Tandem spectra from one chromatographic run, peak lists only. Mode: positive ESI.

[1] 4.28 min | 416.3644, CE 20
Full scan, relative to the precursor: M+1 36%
123.084 6
135.081 2
150.068 17
151.075 100
152.073 6
152.083 15
173.098 2
177.091 2
191.107 16
192.106 4
192.116 2
416.363 28

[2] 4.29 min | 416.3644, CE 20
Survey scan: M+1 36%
122.071 7
123.084 3
150.063 17
150.073 16
151.067 30
151.077 100
152.081 31
161.020 9
163.082 5
164.083 5
177.096 3
191.107 22
205.124 5
416.361 31

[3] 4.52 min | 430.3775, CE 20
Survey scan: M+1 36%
119.086 3
136.087 7
136.094 4
137.094 6
137.100 3
163.114 5
164.085 29
165.061 3
165.091 100
166.089 5
166.096 10
175.109 3
177.092 5
205.121 10

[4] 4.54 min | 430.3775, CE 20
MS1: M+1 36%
109.100 6
123.122 4
137.096 5
149.099 5
164.077 22
164.087 31
165.092 100
166.087 14
166.102 5
187.076 9
205.118 5
219.137 5
220.157 3
430.377 37

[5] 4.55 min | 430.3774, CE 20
109.101 8
136.083 5
136.094 5
137.096 8
137.103 3
149.127 3
163.115 5
164.083 21
165.093 100
166.098 7
171.068 4
279.125 3
374.321 3
430.376 13

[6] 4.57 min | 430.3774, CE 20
117.069 16
122.063 6
125.056 9
139.071 26
159.111 6
159.124 6
164.086 18
164.107 6
165.090 100
166.095 18
187.095 6
276.205 8
369.277 8
430.378 31

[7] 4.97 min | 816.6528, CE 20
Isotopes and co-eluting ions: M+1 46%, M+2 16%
184.072 43
185.079 11
262.253 26
280.260 31
618.577 22
619.583 13
636.591 100
637.586 29
637.619 12
654.589 77
654.621 46
655.597 37
655.621 20
656.596 10

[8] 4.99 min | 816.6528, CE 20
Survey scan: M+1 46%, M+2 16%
110.103 8
184.074 56
185.082 7
262.255 22
280.263 14
281.276 8
298.276 9
618.586 8
636.576 100
636.595 50
637.597 20
637.623 10
654.597 96
655.606 36

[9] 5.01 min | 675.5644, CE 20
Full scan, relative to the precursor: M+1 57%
153.180 100
216.007 70
341.299 93
343.168 78

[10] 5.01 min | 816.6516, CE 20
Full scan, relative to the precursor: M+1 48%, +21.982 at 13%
184.057 15
184.073 84
185.078 10
262.242 11
262.254 10
280.273 10
298.263 22
335.316 20
618.589 11
636.598 100
637.590 29
654.571 46
654.608 59
655.611 24

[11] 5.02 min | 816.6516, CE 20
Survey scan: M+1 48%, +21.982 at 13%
184.069 92
184.080 44
185.073 20
262.250 27
280.262 17
601.576 19
619.580 16
636.590 100
637.570 18
637.598 53
654.558 31
654.583 39
654.615 54
655.609 88

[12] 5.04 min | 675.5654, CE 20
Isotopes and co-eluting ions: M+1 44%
123.081 38
123.112 44
145.101 41
163.138 100
242.194 40
247.188 56
338.265 40
377.266 94
377.282 51
379.281 50
380.279 41
554.848 40
561.467 37
661.429 37

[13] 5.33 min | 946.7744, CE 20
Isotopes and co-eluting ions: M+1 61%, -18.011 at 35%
135.107 18
195.136 14
337.280 17
491.378 42
531.404 39
532.390 14
599.503 100
600.506 27
613.462 13
613.486 15
614.489 13
631.485 22
893.714 12
894.723 20

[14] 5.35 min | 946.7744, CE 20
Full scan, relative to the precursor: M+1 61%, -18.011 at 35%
277.214 24
491.370 77
529.371 100
531.409 85
532.386 27
532.414 33
599.474 93
599.502 39
599.526 44
600.521 25
613.481 70
769.580 31
770.607 24
894.725 25

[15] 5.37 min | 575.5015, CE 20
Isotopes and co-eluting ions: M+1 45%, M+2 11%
109.101 39
113.095 24
121.098 13
135.122 8
147.122 10
183.113 9
186.967 10
217.190 10
263.239 8
263.778 30
264.227 17
548.873 16
560.418 12
575.498 100

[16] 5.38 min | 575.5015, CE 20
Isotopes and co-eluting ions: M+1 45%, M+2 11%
100.081 8
105.068 8
109.102 26
119.090 7
123.111 9
123.121 7
137.138 13
161.134 13
204.129 7
239.230 10
263.233 9
313.272 9
315.284 9
575.502 100

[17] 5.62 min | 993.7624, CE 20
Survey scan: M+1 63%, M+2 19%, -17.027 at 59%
282.277 49
283.279 6
304.265 52
305.255 6
305.270 10
306.272 66
307.285 12
573.491 82
574.489 29
575.503 100
576.503 29
597.490 52
598.472 8
598.495 8

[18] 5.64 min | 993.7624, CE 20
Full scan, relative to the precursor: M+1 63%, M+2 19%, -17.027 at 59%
282.274 17
282.287 15
304.266 63
305.265 20
306.276 50
306.291 17
307.290 12
573.461 31
573.489 62
574.474 12
575.505 100
576.507 26
597.484 29
598.491 11

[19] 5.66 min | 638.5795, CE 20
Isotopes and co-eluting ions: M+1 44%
109.099 4
121.101 3
135.110 4
149.129 8
262.264 4
265.260 4
280.266 3
339.289 100
340.227 3
340.288 19
341.287 3
603.534 31
604.539 12
620.599 6

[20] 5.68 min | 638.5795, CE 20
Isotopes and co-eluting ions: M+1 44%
109.101 4
135.114 5
265.250 4
339.289 100
340.294 23
341.295 3
603.538 43
604.545 20
605.536 3
620.596 3

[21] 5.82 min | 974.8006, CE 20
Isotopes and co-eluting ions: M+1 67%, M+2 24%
489.343 25
491.380 33
513.375 19
516.417 26
559.411 24
559.451 30
599.514 52
613.491 50
771.600 20
793.625 31
794.634 20
839.671 100
840.663 22
974.787 26

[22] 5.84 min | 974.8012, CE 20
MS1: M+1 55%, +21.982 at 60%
491.369 36
559.440 34
599.503 80
600.522 26
613.489 59
770.620 82
793.644 27
794.640 27
795.648 26
839.676 100
840.665 28
840.721 27
841.705 31
894.708 21

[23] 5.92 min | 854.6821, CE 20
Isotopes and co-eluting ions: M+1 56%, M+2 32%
109.030 5
147.120 4
149.129 5
161.132 12
184.070 37
184.080 13
203.177 7
215.177 5
271.239 5
299.262 4
395.364 23
396.370 9
397.379 100
398.379 28

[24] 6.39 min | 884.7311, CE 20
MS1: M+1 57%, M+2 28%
184.074 37
259.202 21
545.401 18
569.453 28
571.482 22
573.493 31
574.493 16
593.395 22
593.446 53
849.693 100
850.669 69
850.704 48
850.728 34
851.703 38

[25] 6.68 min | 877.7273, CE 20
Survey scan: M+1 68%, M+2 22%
133.072 4
193.098 4
215.267 8
260.167 3
337.267 2
439.348 2
597.416 2
597.449 3
597.487 9
598.482 4
709.543 3
859.755 2
861.724 5
877.726 100

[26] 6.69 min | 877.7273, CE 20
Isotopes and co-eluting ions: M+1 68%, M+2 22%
147.127 4
247.250 3
277.204 4
337.275 4
339.297 5
409.366 5
541.442 3
597.447 3
597.464 7
597.495 15
598.484 8
602.523 5
709.556 5
877.724 100

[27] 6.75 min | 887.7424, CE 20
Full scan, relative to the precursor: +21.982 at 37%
147.112 29
211.139 30
319.233 24
319.244 28
573.480 87
574.480 25
575.498 30
576.508 21
597.482 43
599.499 82
851.702 74
852.707 30
853.723 100
854.727 74

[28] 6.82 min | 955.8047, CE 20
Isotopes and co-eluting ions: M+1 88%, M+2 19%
175.158 27
179.144 27
195.973 16
265.175 16
339.121 41
359.270 26
493.394 17
546.446 20
601.521 19
615.528 18
823.674 17
876.706 73
921.750 44
955.797 100

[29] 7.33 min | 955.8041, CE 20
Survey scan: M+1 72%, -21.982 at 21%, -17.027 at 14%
187.148 4
303.229 5
391.169 11
593.453 12
599.500 11
601.538 9
643.412 4
677.432 5
897.750 22
898.717 16
898.780 100
898.859 5
901.812 8
907.775 9

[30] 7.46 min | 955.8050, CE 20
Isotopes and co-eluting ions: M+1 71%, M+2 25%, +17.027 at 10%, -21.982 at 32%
305.246 22
427.377 17
525.451 18
593.496 17
599.506 22
601.497 15
614.483 14
614.615 14
728.562 17
898.754 16
903.756 20
936.841 21
939.790 22
955.796 100

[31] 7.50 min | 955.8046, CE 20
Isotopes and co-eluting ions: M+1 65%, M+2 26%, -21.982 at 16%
267.267 5
336.284 8
337.268 12
342.327 6
505.382 6
600.530 6
880.791 8
899.730 6
936.795 5
937.756 5
955.798 100

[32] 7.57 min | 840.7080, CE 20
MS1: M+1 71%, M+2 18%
121.102 19
135.109 100
189.168 20
543.433 16
543.454 18
545.451 57
546.467 39
597.474 25
597.493 19
598.483 16
599.490 47
599.516 16
600.483 19
840.700 60

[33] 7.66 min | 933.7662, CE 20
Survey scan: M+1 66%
305.246 54
528.499 24
601.510 64
602.508 91
603.510 39
604.552 21
616.524 26
619.570 21
637.581 84
898.760 56
917.689 100
917.731 35
918.717 46
933.771 26

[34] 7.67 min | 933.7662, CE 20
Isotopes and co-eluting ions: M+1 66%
161.145 49
265.256 41
347.294 40
476.378 51
507.387 51
569.413 38
601.505 45
601.540 38
603.536 100
615.530 53
617.587 35
618.562 96
632.527 33
880.773 72

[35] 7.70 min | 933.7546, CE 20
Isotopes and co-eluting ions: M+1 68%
285.240 29
333.293 48
339.284 63
587.479 55
588.506 30
604.541 46
615.541 100
616.519 30
646.553 41
897.730 33
897.759 40
899.827 36
917.722 30
931.811 66

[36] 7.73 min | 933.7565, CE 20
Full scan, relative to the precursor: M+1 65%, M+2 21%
165.175 23
199.144 17
307.268 15
316.858 31
339.282 12
449.446 15
527.134 11
561.493 14
601.488 14
601.521 32
615.486 100
618.540 15
931.761 12
931.820 47

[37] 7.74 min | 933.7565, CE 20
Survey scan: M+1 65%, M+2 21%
109.105 25
125.105 20
159.116 23
265.242 22
280.212 36
308.310 19
327.298 34
603.532 70
615.547 100
620.533 18
706.860 42
885.790 18
886.794 19
931.794 30

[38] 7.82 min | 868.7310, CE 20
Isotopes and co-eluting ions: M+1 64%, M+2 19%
121.103 9
263.235 8
571.471 100
572.472 40
573.482 72
574.485 27
575.490 10
597.479 54
598.489 23
599.496 28
600.500 10
851.702 33
852.714 20
868.726 53

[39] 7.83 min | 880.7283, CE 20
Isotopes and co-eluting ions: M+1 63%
442.227 22
543.285 55
583.465 57
584.473 38
585.453 25
585.483 100
586.520 33
587.478 37
597.476 40
597.513 45
599.508 23
863.706 56
864.673 35
865.712 32

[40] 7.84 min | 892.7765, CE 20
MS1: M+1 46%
575.500 7
577.514 58
578.525 14
579.533 7
593.500 34
593.535 8
594.521 25
597.491 9
598.496 7
605.543 7
619.526 100
620.526 48
621.527 10
875.714 8

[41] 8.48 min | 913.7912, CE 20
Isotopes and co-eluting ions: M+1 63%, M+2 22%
107.087 10
109.104 9
264.249 11
476.370 9
598.450 10
599.471 11
613.481 14
613.541 16
614.518 100
614.549 24
615.509 48
871.091 10
898.744 18
913.800 30

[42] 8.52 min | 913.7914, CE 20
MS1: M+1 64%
107.084 21
279.224 34
305.251 21
361.279 21
468.662 100
598.473 31
614.535 19
615.526 74
895.741 39
911.607 28
911.764 20
913.796 83

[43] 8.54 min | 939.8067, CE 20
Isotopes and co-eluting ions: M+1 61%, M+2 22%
163.140 47
179.143 25
305.252 67
601.502 50
602.528 29
643.536 28
647.580 25
881.718 39
923.744 72
923.797 90
924.771 40
924.802 39
925.786 25
939.804 100

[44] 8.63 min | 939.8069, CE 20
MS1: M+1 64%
147.172 57
295.249 41
639.496 52
797.456 48
923.761 61
939.798 100

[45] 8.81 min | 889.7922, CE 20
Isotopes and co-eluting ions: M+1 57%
147.119 54
248.252 31
261.222 22
342.300 28
573.496 55
578.524 23
588.521 36
590.513 29
591.536 100
592.526 59
601.480 41
601.523 34
604.505 28
889.804 52

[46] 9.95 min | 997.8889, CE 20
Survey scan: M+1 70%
171.121 71
281.971 20
282.276 61
377.172 14
501.381 17
657.562 16
659.499 47
659.588 16
659.611 17
881.647 16
956.814 28
997.883 100

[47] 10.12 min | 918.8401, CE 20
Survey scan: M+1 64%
383.337 15
575.487 53
575.511 100
576.516 86
620.562 18
621.561 40
621.590 62
622.569 17
622.597 65
645.582 74
646.569 89
647.596 19
675.615 16
918.833 56

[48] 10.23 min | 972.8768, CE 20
263.236 8
599.500 74
600.505 62
601.494 9
601.518 8
672.602 8
673.611 78
674.613 100
675.620 43
676.625 15
954.852 14
956.833 6
970.881 24
972.868 14

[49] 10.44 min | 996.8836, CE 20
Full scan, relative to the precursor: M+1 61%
107.078 100
133.098 25
597.476 58
597.498 37
598.495 50
699.626 35
700.642 22
701.613 99
701.669 27
702.635 22
979.810 28
979.872 34
980.893 14
996.888 77

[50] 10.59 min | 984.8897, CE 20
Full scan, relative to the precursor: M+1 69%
261.224 16
599.500 100
600.508 30
601.493 12
685.602 53
686.607 19
687.618 43
688.614 15
688.638 38
689.643 59
690.643 34
967.859 16
968.843 12
984.883 56

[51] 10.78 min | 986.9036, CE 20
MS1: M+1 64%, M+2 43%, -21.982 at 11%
263.238 6
601.513 100
602.522 41
603.521 9
629.541 7
659.597 5
660.603 4
687.626 77
688.628 42
689.640 83
690.645 43
691.648 8
970.888 5
986.899 58

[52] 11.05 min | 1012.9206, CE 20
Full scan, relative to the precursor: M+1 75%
599.499 94
600.499 35
600.531 11
713.649 20
714.629 9
715.652 100
715.699 12
716.654 31
717.663 36
718.660 11
719.647 5
995.912 7
996.908 9
1012.916 56

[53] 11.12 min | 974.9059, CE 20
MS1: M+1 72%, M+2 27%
239.222 9
575.470 20
575.501 87
576.514 26
577.519 13
603.523 24
604.557 9
675.628 19
677.632 100
678.640 48
701.653 80
702.645 33
704.481 26
974.900 54

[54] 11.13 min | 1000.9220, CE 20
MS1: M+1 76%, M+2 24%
263.240 10
439.417 5
601.516 100
602.513 37
602.538 11
603.526 9
701.623 29
701.657 52
702.639 36
703.658 77
704.658 46
705.662 13
983.887 7
1000.919 59

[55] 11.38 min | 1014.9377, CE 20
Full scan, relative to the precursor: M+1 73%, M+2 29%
135.123 4
153.944 7
500.095 5
601.518 100
602.518 44
603.523 9
629.552 7
687.618 5
715.656 59
716.655 34
717.667 89
718.677 36
719.664 5
1014.932 57

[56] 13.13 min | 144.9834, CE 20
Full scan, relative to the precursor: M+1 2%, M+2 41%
103.958 100

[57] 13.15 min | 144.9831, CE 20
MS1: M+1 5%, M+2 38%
103.957 100

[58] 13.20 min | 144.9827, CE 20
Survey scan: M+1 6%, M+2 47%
141.860 100

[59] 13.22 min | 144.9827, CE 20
103.953 100

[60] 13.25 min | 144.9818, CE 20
103.956 100

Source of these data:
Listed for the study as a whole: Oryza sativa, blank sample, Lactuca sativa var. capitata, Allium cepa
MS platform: Waters Xevo G2 Q-Tof
Sample: cultivar: Enrei; organism: Glycine max; tissue: seed
Project: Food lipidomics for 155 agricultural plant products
